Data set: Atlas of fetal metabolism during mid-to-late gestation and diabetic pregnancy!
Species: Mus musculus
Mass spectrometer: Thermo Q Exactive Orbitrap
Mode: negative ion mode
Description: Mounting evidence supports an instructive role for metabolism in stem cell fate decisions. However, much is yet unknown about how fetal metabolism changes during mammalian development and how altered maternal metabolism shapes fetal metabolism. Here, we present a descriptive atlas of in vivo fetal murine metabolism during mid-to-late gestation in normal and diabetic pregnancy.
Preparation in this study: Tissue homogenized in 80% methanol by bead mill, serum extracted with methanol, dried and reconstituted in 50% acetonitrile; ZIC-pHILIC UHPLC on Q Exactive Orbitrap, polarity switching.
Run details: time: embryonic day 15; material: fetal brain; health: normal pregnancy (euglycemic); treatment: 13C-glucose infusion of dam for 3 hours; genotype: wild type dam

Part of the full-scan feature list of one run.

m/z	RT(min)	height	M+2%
183.026	0.27	6.9e4	-
182.896	0.27	6.7e4	-
182.930	0.44	4.4e4	-
165.998	0.61	2.5e4	-
182.942	0.61	1.3e4	-
182.982	0.90	1.5e4	-
343.063	1.07	1.5e4	-
182.900	1.12	3.9e4	-
166.028	1.18	2.5e4	-
184.985	1.18	2.5e4	-
154.946	1.18	1.9e4	-
165.995	1.23	3.1e4	-
184.936	1.29	2.4e4	-
169.086	1.29	1.1e4	-
865.500	1.39	1.2e5	-
182.991	1.39	1.1e5	-
772.526	1.44	1.8e5	-
832.511	1.44	1.8e5	-
892.569	1.49	2.3e5	-
88.061	1.49	2.2e5	-
894.583	1.49	2.2e5	-
283.214	1.49	2.2e5	-
331.264	1.49	1.4e5	-
428.207	1.49	1.4e5	-
305.248	1.49	1.3e5	-
774.541	1.49	1.2e5	-
136.821	1.49	1.2e5	-
326.146	1.49	1.0e5	-
367.357	1.49	9.8e4	-
564.343	1.49	9.3e4	-
87.837	1.49	7.5e4	-
91.063	1.49	4.6e4	-
384.311	1.53	2.1e5	-
400.306	1.53	1.8e5	-
280.299	1.53	1.8e5	-
421.225	1.53	1.6e5	-
91.176	1.53	1.4e5	-
255.206	1.53	1.4e5	-
297.279	1.53	1.3e5	-
121.572	1.53	1.1e5	-
806.554	1.53	1.1e5	-
90.952	1.53	1.0e5	-
91.287	1.53	1.0e5	-
93.619	1.53	9.6e4	-
339.326	1.53	7.0e4	-
91.175	1.53	5.7e4	-
239.059	1.58	2.2e5	-
310.311	1.58	2.0e5	-
486.176	1.58	1.7e5	-
483.262	1.58	1.5e5	-
283.388	1.58	1.4e5	-
896.596	1.58	1.4e5	-
547.614	1.58	1.3e5	-
182.897	1.58	1.2e5	-
182.937	1.58	1.1e5	-
739.496	1.58	9.6e4	-
88.172	1.58	9.4e4	-
88.060	1.58	9.1e4	-
555.271	1.58	8.6e4	-
372.274	1.58	8.3e4	-
343.248	1.58	7.8e4	-
70.816	1.58	7.4e4	-
742.537	1.58	6.4e4	-
271.227	1.63	2.1e5	-
485.576	1.63	2.0e5	-
340.202	1.63	1.9e5	-
227.219	1.63	1.9e5	-
227.246	1.63	1.7e5	-
227.242	1.63	1.6e5	-
281.214	1.63	1.6e5	-
267.115	1.63	1.5e5	-
265.107	1.63	1.5e5	-
524.298	1.63	1.4e5	-
255.287	1.63	1.4e5	-
421.154	1.63	1.3e5	-
283.320	1.63	1.3e5	-
485.203	1.63	1.2e5	-
233.154	1.63	1.1e5	-
356.280	1.63	1.1e5	-
241.180	1.63	8.7e4	-
341.270	1.63	7.7e4	-
323.269	1.63	6.7e4	-
152.070	1.63	5.6e4	-
341.280	1.69	1.9e5	-
283.247	1.69	1.8e5	-
269.139	1.69	1.7e5	-
313.238	1.69	1.5e5	-
401.159	1.69	1.3e5	-
270.207	1.69	1.3e5	-
293.176	1.69	1.1e5	-
800.559	1.69	1.1e5	-
322.238	1.69	9.7e4	-
714.506	1.69	8.0e4	-
307.275	1.69	7.9e4	-
368.262	1.69	6.6e4	-
778.558	1.69	6.3e4	-
524.276	1.74	2.0e5	-
155.106	1.74	1.9e5	-
500.276	1.74	1.9e5	-
478.292	1.74	1.2e5	-
210.149	1.74	1.1e5	-
253.144	1.74	1.0e5	-
287.222	1.74	9.5e4	-
619.287	1.74	9.4e4	-
599.319	1.74	9.2e4	-
273.170	1.74	8.8e4	-
290.212	1.74	7.9e4	-
720.895	1.74	7.4e4	-
213.112	1.74	7.1e4	-
90.952	1.74	5.9e4	-
299.222	1.79	1.7e5	-
436.282	1.79	1.6e5	-
184.133	1.79	1.6e5	-
149.106	1.79	1.4e5	-
280.238	1.79	1.3e5	-
259.154	1.79	9.1e4	-
199.133	1.79	8.5e4	-
183.030	1.79	7.9e4	-
462.298	1.79	7.5e4	-
804.575	1.79	6.9e4	-
88.173	1.79	6.3e4	-
604.324	1.79	6.2e4	-
169.122	1.79	5.8e4	-
849.601	1.79	4.0e4	-
280.134	1.83	1.5e5	-
242.175	1.83	1.4e5	-
171.101	1.83	1.4e5	-
554.307	1.83	1.2e5	-
409.235	1.83	1.2e5	-
182.988	1.83	1.2e5	-
528.292	1.83	1.1e5	-
185.117	1.83	9.2e4	-
200.092	1.83	8.2e4	-
240.160	1.83	7.3e4	-
750.539	1.83	4.2e4	-
201.148	1.83	4.0e4	-
514.283	1.88	2.1e5	-
187.006	1.88	1.9e5	-
725.465	1.88	1.8e5	-
246.080	1.88	1.0e5	-
182.899	1.88	1.0e5	-
465.143	1.88	7.4e4	-
415.139	1.88	6.1e4	-
173.117	1.93	1.5e5	-
145.085	1.93	1.0e5	-
238.108	1.93	1.0e5	-
903.461	1.93	1.0e5	-
222.043	1.93	9.7e4	-
405.264	1.93	9.5e4	-
201.112	1.93	8.8e4	-
377.268	1.93	7.6e4	-
155.070	1.93	4.9e4	-
243.159	1.98	2.1e5	-
189.112	1.98	2.0e5	-
157.086	1.98	1.9e5	-
159.065	1.98	1.6e5	-
163.015	1.98	1.3e5	-
183.101	1.98	1.2e5	-
205.107	1.98	1.1e5	-
187.096	1.98	9.6e4	-
218.048	1.98	9.5e4	-
173.081	1.98	8.9e4	-
226.108	1.98	8.2e4	-
233.102	1.98	7.6e4	-
127.075	1.98	6.9e4	-
257.139	1.98	6.4e4	-
213.076	1.98	6.3e4	-
227.092	1.98	5.9e4	-
197.081	1.98	4.8e4	-
217.107	1.98	4.3e4	-
192.065	2.03	1.7e5	-
310.129	2.03	4.7e4	-
201.076	2.03	4.5e4	-
220.064	2.08	2.2e5	-
165.054	2.08	1.4e5	-
223.074	2.08	9.5e4	-
145.049	2.08	8.7e4	-
140.070	2.08	8.2e4	-
182.955	2.08	7.6e4	-
139.006	2.08	3.7e4	-
137.023	2.08	2.5e4	-
249.087	2.13	3.5e4	-
208.027	2.13	3.0e4	-
264.090	2.13	2.7e4	-
243.087	2.13	2.3e4	-
665.300	2.19	2.1e5	7
242.006	2.19	1.0e5	-
206.021	2.19	7.4e4	-
113.023	2.19	5.5e4	-
156.065	2.19	4.4e4	-
151.039	2.19	2.0e4	-
91.021	2.24	9.3e4	-
191.102	2.24	7.8e4	-
158.081	2.24	7.2e4	-
102.063	2.24	3.9e4	-
876.519	2.24	1.9e4	-
186.112	2.29	1.6e5	-
184.967	2.29	5.3e4	-
171.113	2.29	4.8e4	-
178.017	2.29	3.0e4	-
